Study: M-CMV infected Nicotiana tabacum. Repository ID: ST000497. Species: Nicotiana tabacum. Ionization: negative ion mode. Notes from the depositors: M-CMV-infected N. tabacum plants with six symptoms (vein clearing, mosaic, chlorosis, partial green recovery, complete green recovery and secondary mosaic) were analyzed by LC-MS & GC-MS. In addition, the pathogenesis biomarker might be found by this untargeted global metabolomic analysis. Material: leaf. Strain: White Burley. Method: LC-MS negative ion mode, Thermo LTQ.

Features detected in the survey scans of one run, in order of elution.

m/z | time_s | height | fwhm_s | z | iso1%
967.7 | 360 | 1.3e3 | 4 | - | -
487.3 | 360 | 1.2e3 | 5 | - | -
395.4 | 360 | 5.5e3 | 7 | - | -
279.4 | 360 | 3.2e3 | 2 | - | -
707.4 | 360 | 2.2e3 | 5 | - | -
715.8 | 360 | 1.9e3 | 11 | - | -
576.5 | 360 | 1.9e3 | 8 | - | -
682.0 | 360 | 1.8e3 | 4 | - | -
609.6 | 360 | 1.7e3 | 3 | - | -
428.8 | 360 | 1.6e3 | 3 | - | -
930.6 | 360 | 1.4e3 | 4 | - | -
453.6 | 360 | 1.2e3 | 9 | - | -
951.1 | 361 | 2.4e3 | 7 | - | -
701.7 | 361 | 2.2e3 | 17 | - | -
398.1 | 361 | 2.1e3 | 3 | - | -
969.5 | 361 | 1.4e3 | 5 | - | -
467.5 | 361 | 1.2e3 | 7 | - | -
527.6 | 361 | 1.2e3 | 2 | - | -
437.5 | 361 | 5.5e3 | 6 | - | -
778.8 | 361 | 2.5e3 | 3 | - | -
863.9 | 361 | 1.8e3 | 3 | - | -
693.4 | 361 | 1.8e3 | 3 | - | -
193.0 | 361 | 1.6e3 | 61 | - | -
429.4 | 361 | 1.5e3 | 4 | - | -
910.5 | 361 | 1.4e3 | 5 | - | -
577.6 | 361 | 1.4e3 | 10 | - | -
187.2 | 362 | 5.3e3 | 79 | - | -
505.8 | 362 | 4.3e3 | 8 | - | -
501.5 | 362 | 3.7e3 | 6 | - | -
243.1 | 362 | 3.2e3 | 16 | - | -
848.4 | 362 | 2.9e3 | 9 | - | -
144.2 | 362 | 2.9e3 | 10 | - | -
174.1 | 362 | 2.1e3 | 8 | - | -
781.7 | 362 | 1.7e3 | 5 | - | -
605.8 | 362 | 1.5e3 | 5 | - | -
878.7 | 362 | 1.4e3 | 3 | - | -
462.9 | 362 | 1.3e3 | 3 | - | -
435.5 | 362 | 1.2e3 | 7 | - | -
706.7 | 362 | 1.1e3 | 4 | - | -
679.7 | 362 | 1.1e3 | 4 | - | -
